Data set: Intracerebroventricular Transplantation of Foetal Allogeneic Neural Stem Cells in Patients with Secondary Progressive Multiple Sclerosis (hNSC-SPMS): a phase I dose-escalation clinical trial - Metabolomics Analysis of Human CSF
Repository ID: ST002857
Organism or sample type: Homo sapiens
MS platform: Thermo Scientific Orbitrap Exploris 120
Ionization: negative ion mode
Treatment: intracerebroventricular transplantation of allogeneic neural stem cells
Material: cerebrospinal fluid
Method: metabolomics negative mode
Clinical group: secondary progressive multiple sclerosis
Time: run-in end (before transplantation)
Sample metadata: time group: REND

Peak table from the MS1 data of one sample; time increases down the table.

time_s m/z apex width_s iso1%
134 391.270 2.7e5 1 -
134 427.182 1.9e5 4 -
134 617.483 1.8e5 3 -
134 433.012 1.8e5 4 -
134 463.113 1.6e5 7 -
134 579.357 1.4e5 3 -
134 806.105 1.1e5 4 -
134 954.124 1.1e5 2 -
134 455.268 1.0e5 4 -
134 435.082 1.1e6 1 -
134 428.874 6.9e5 1 -
134 669.175 5.3e5 5 59
134 225.150 3.6e5 2 -
134 822.117 2.1e5 5 -
134 521.083 2.1e5 2 -
134 256.236 2.0e5 10 -
134 226.007 1.5e5 2 -
134 368.265 1.4e5 4 -
134 421.299 1.3e5 4 -
134 161.914 1.1e5 2 -
134 594.123 9.8e4 3 -
134 793.168 9.6e4 3 -
134 387.294 9.3e4 3 -
134 142.020 9.2e4 2 -
134 731.066 8.5e4 2 -
134 269.249 7.6e4 3 -
134 389.077 1.3e6 1 23
134 226.987 1.2e6 1 -
134 893.156 1.0e6 3 89
134 563.381 9.2e5 1 -
134 259.119 7.9e5 1 -
134 427.050 7.1e5 1 -
134 403.289 5.5e5 8 -
134 803.106 4.4e5 6 -
134 473.385 4.3e5 7 38
134 804.106 3.7e5 2 -
134 593.373 2.7e5 4 36
134 389.040 2.3e5 1 -
134 897.153 1.9e5 2 -
134 536.381 1.7e5 4 -
134 134.047 1.3e5 3 -
134 902.522 1.3e5 3 -
134 501.416 1.2e5 3 -
134 160.038 1.0e5 3 -
135 183.139 7.4e5 1 -
135 645.131 1.8e5 2 -
135 939.162 1.3e5 2 -
135 599.060 1.4e6 2 -
135 243.197 6.8e5 2 -
135 377.021 6.0e5 2 -
135 302.985 5.4e5 2 -
135 451.023 3.9e5 2 -
135 435.046 2.8e5 2 -
135 379.216 9.9e5 1 -
135 528.070 3.7e5 2 -
135 504.048 3.7e5 2 -
135 619.283 3.0e5 1 -
135 575.071 2.4e5 3 -
135 301.041 1.1e6 1 -
135 225.062 4.3e5 2 -
135 125.900 3.4e5 16 -
135 125.899 3.2e5 5 -
135 444.245 3.2e5 4 -
136 433.067 1.1e6 1 -
136 136.863 5.8e5 1 -
136 511.080 5.4e5 1 -
136 248.582 2.3e5 2 -
136 230.945 2.2e5 2 -
136 137.891 1.8e5 2 -
136 407.265 7.2e5 17 -
136 134.866 6.8e5 6 -
136 821.116 3.1e5 7 -
136 895.155 8.4e5 7 47
136 929.133 6.2e5 4 -
136 931.130 5.1e5 4 -
136 253.217 2.5e5 3 -
136 403.270 1.7e5 2 -
137 118.927 1.4e6 2 -
137 226.987 6.1e5 1 -
137 221.121 5.4e5 7 -
137 493.124 4.3e5 1 -
137 393.070 1.3e6 1 -
137 507.012 9.5e5 1 33
137 471.080 9.1e5 1 -
137 743.139 8.7e5 1 46
137 479.108 8.2e5 1 -
137 453.091 7.1e5 1 -
137 503.069 5.6e5 1 -
137 581.104 5.2e5 1 50
137 432.082 4.0e5 1 -
137 495.049 3.9e5 1 -
137 147.959 1.8e5 5 -
137 956.151 1.4e5 3 -
137 388.156 7.4e5 2 -
137 930.133 5.8e5 4 -
137 932.131 4.0e5 4 -
137 587.221 2.8e5 1 -
137 418.344 1.9e5 6 -
137 892.607 1.3e5 4 -
137 419.051 1.5e6 1 -
137 523.062 6.4e5 2 45
137 282.995 6.0e5 2 -
137 595.102 5.3e5 2 55
137 227.022 4.9e5 1 -
137 505.052 4.8e5 1 -
137 136.863 4.2e5 2 -
137 135.971 1.9e5 7 -
137 507.122 1.7e5 3 -
137 277.184 1.3e5 5 -
138 167.020 7.4e5 1 -
138 468.290 7.0e5 26 -
138 301.006 4.7e5 1 -
138 166.994 2.9e5 8 -
138 311.063 2.4e5 1 -
138 74.991 2.1e5 2 -
138 451.292 1.2e5 9 -
138 372.294 1.1e5 4 -
138 463.095 1.5e6 1 27
138 317.072 1.1e6 1 -
138 519.104 1.0e6 1 -
138 357.014 9.3e5 1 -
138 619.283 8.6e5 1 53
138 356.084 8.2e5 1 -
138 509.101 7.8e5 1 -
138 89.024 7.0e5 11 -
138 376.096 6.4e5 1 -
138 367.125 6.3e5 1 -
138 126.905 5.7e5 1 -
138 526.091 5.6e5 1 -
138 243.036 4.5e5 1 -
138 376.074 3.5e5 1 -
138 379.216 3.3e5 1 -
138 745.119 3.1e5 3 -
138 89.042 2.7e5 1 -
138 540.092 2.2e5 4 -
138 393.105 2.1e5 2 -
138 326.188 1.9e5 5 -
138 535.413 1.3e5 5 -
138 284.268 1.2e5 4 -
138 134.047 1.0e5 5 -
138 401.141 9.0e4 5 -
138 82.954 3.6e5 8 -
138 512.039 3.0e5 3 -
138 953.122 2.5e5 4 67
138 804.575 2.4e5 3 48
138 639.033 2.4e5 1 -
138 842.591 2.3e5 4 -
138 732.139 2.2e5 4 -
138 640.032 2.0e5 1 -
138 88.004 1.6e5 2 -
138 868.607 1.3e5 2 -
138 579.358 1.3e5 7 -
138 497.093 1.2e5 5 -
138 123.902 9.4e5 20 -
138 367.213 9.2e5 1 21
138 271.228 5.7e5 2 -
138 662.056 4.2e5 1 -
138 501.416 2.1e5 4 -
138 277.033 1.5e5 5 -
139 463.059 9.5e5 3 36
139 593.122 7.3e5 3 -
139 248.080 4.2e5 10 -
139 391.020 2.4e5 3 -
139 521.137 1.4e5 4 -
139 617.101 1.3e5 2 -
139 617.482 9.5e4 5 -
139 595.120 1.0e6 2 37
139 283.050 2.2e5 2 -
139 403.270 1.1e5 2 -
139 119.933 9.4e4 5 -
139 956.121 9.0e4 2 -
139 371.066 1.5e6 2 18
139 688.144 1.5e6 3 50
139 729.142 8.9e5 4 69
139 269.212 3.7e5 4 -
139 715.126 3.2e5 3 61
139 377.039 2.5e5 1 -
139 732.116 1.6e5 3 -
139 366.165 1.2e5 3 -
139 781.094 1.2e5 2 -
139 655.068 1.1e5 2 -
139 618.103 1.1e5 1 -
139 291.200 9.9e4 4 -
139 307.200 9.6e4 2 -
139 168.989 9.4e4 2 -
139 445.085 8.2e5 2 -
139 501.069 8.2e5 2 -
139 463.095 6.0e5 1 -
139 339.200 5.6e5 10 -
139 594.123 3.9e5 3 -
139 691.141 2.3e5 3 -
139 342.173 1.6e5 3 -
139 875.493 1.3e5 4 -
139 527.091 1.1e5 1 -
139 121.030 1.1e5 4 -
139 835.131 1.0e5 2 -
139 792.576 9.6e4 3 -
139 707.151 9.1e4 2 -
139 279.164 8.8e4 4 -
139 257.176 8.6e4 5 -
139 873.108 8.6e4 1 -
140 499.072 1.3e6 2 -
140 503.066 1.1e5 1 -
140 66.010 1.0e5 4 -
140 583.102 9.7e4 2 -
140 224.803 9.3e4 4 -
140 185.155 1.2e6 1 -
140 197.155 2.8e5 2 -
140 333.138 2.4e5 1 -
140 429.301 1.9e5 1 -
140 358.993 1.5e5 4 -
140 160.038 1.2e5 6 -
140 223.798 1.0e5 4 -
140 793.535 9.1e4 4 -
140 474.388 8.5e4 1 -
140 146.035 8.1e4 3 -
140 669.121 8.4e5 2 63
140 136.863 5.3e5 6 -
140 705.097 5.2e5 4 65
140 943.184 3.2e5 4 -
140 946.183 2.0e5 4 67
140 525.041 1.3e5 3 -
140 309.174 1.1e5 4 -
140 611.402 8.4e4 1 -
140 443.141 8.3e4 2 -
140 149.061 7.9e4 4 -
141 485.020 1.5e6 1 29
141 509.064 8.8e5 1 -
141 333.228 7.5e5 1 -
141 265.148 5.2e5 9 -
141 659.027 2.0e5 3 65
141 535.403 1.4e5 4 -
141 581.050 1.2e5 3 -
141 794.168 7.2e4 2 -
141 449.098 9.8e5 1 -
141 413.015 7.4e5 1 -
141 507.031 6.2e5 1 41
141 377.039 4.6e5 1 -
141 436.041 4.5e5 1 -
141 357.013 4.4e5 1 -
141 437.128 3.2e5 1 -
141 214.859 1.2e5 4 -
141 435.009 1.2e5 2 -
141 179.035 1.0e5 4 -
141 313.042 9.2e4 3 -
141 446.170 9.1e4 4 -
141 393.296 7.7e4 3 -
141 944.185 2.7e5 4 -
141 315.058 2.1e5 4 -
141 417.268 1.1e5 4 -
141 403.306 1.0e5 2 -
141 843.595 8.1e4 4 -
141 343.171 9.3e5 6 14
141 366.222 7.7e5 3 -
141 389.040 7.1e5 2 17
141 515.067 4.0e5 1 48
141 945.183 3.1e5 4 -
141 441.066 2.1e5 2 -
141 536.381 1.7e5 6 -
141 902.522 1.7e5 6 -
141 355.249 1.5e5 2 -
141 117.933 1.1e5 2 -
141 116.972 1.1e5 4 -
141 440.069 9.2e4 2 -
141 261.985 8.9e4 3 -
142 515.450 4.2e5 1 -
142 653.089 1.3e5 1 -
142 446.242 8.8e4 2 -
142 806.105 8.4e4 3 -
142 491.000 8.2e4 2 -
142 297.244 2.1e5 3 -
142 789.144 1.6e5 2 -
142 464.113 7.1e4 2 -
142 112.955 6.9e4 2 -
142 559.039 5.5e5 1 54
142 806.135 4.8e5 2 67
142 669.175 2.5e5 4 -
142 803.160 2.1e5 3 82
142 790.145 1.4e5 2 66
142 795.165 8.0e4 1 -
142 509.362 1.3e6 6 -
142 599.060 9.3e5 1 52
142 635.037 8.9e5 1 -
142 637.034 5.1e5 1 -
142 648.129 2.0e5 3 -
142 217.854 1.7e5 2 -
142 445.112 1.6e5 1 -
142 199.170 1.1e5 2 -
142 409.136 1.1e5 5 -
142 114.949 1.1e5 5 -
142 340.203 1.1e5 6 -
142 285.244 1.0e5 2 -
142 397.254 8.9e4 3 -
142 818.158 8.4e4 3 -
142 71.014 8.4e4 4 -
143 433.317 1.2e6 1 27
143 645.130 7.3e5 3 -
143 411.270 3.2e5 2 -
143 651.086 1.6e5 1 -
143 94.981 1.5e5 6 -
143 881.083 1.1e5 2 -
143 409.272 8.8e5 2 -
143 118.918 3.6e5 19 -
143 419.302 3.2e5 2 -
143 201.957 1.6e5 3 -
143 647.128 5.8e5 3 -
143 300.026 4.9e5 3 -
143 103.004 2.8e5 2 -
143 477.129 2.6e5 1 -
143 152.006 2.0e5 1 -
143 449.019 1.6e5 1 -
143 379.216 1.6e5 1 -
143 585.528 1.2e5 5 -
144 211.046 1.5e6 1 -
144 450.093 1.1e6 1 36
144 74.991 8.2e5 1 -
144 169.034 7.4e5 1 -
144 247.044 6.2e5 1 -
144 646.131 5.9e5 2 -
144 470.261 3.0e5 8 -
144 359.048 2.9e5 1 -
144 167.020 2.2e5 2 -
144 84.951 1.4e5 9 -
144 670.175 1.4e5 4 -
144 519.104 9.9e5 3 42
144 150.989 3.2e5 1 -
144 282.995 2.7e5 2 -
144 431.033 2.3e5 4 -
144 236.096 2.2e5 5 -
144 115.004 1.7e5 3 -
144 821.566 1.2e5 5 -
144 595.102 1.1e6 1 50
144 407.257 9.2e5 1 -
144 417.286 4.5e5 2 -
144 817.158 1.8e5 7 -
144 293.179 1.7e5 5 -
144 248.582 1.5e5 7 -
144 129.056 1.3e5 6 -
144 507.085 1.2e5 3 -
144 376.298 1.1e6 2 -
144 228.966 8.7e5 1 -
145 509.101 1.5e6 1 -
145 523.116 1.0e6 1 -
145 503.065 1.0e6 2 -
145 433.066 9.5e5 1 -
145 445.085 6.9e5 1 -
145 302.005 6.8e5 1 -
145 581.031 5.6e5 2 -
145 303.003 5.1e5 1 -
145 313.042 4.1e5 1 -
145 94.981 1.8e5 2 -
145 351.052 1.2e5 1 -
145 581.104 1.3e6 1 57
145 437.025 1.3e6 1 20
145 539.093 1.1e6 1 37
145 495.049 8.7e5 1 24
145 453.037 5.7e5 1 -
145 531.046 4.1e5 2 -
145 662.056 4.1e5 1 -
145 639.032 3.3e5 2 55
145 232.925 3.1e5 1 -
145 567.088 3.1e5 1 -
145 467.054 2.6e5 1 -
145 716.996 2.1e5 1 -
145 603.056 1.9e5 2 -
145 93.021 1.4e5 2 -
145 387.061 4.4e5 1 -
145 574.091 3.9e5 3 -
146 583.029 4.0e5 1 -
146 821.116 2.3e5 2 -
146 743.193 1.2e6 3 -
146 168.037 9.8e5 3 -
146 211.046 5.8e5 2 -
146 726.143 4.7e5 3 -
146 727.179 4.0e5 3 -
146 661.025 2.9e5 2 -
146 785.053 2.5e5 1 -
146 243.053 2.3e5 3 -
146 469.283 2.1e5 2 -
146 205.160 1.4e6 1 -
146 250.145 8.8e5 1 -
146 505.051 6.7e5 2 53
146 136.863 5.7e5 2 -
146 359.084 2.5e5 3 -
146 773.204 2.1e5 3 -
146 390.094 1.8e5 2 -
146 160.038 1.6e5 5 -
147 636.037 1.3e6 2 -
147 92.022 1.2e6 2 -
147 298.051 1.0e6 2 -
147 300.026 4.5e5 2 -
147 300.043 4.1e5 2 -
147 93.001 3.7e5 2 -
147 125.900 3.1e5 7 -
147 317.055 2.7e5 2 -
147 781.073 1.9e5 2 -
147 657.030 1.2e6 1 -
147 573.091 1.1e6 4 -
147 581.104 9.9e5 1 -
147 317.072 9.9e5 2 -
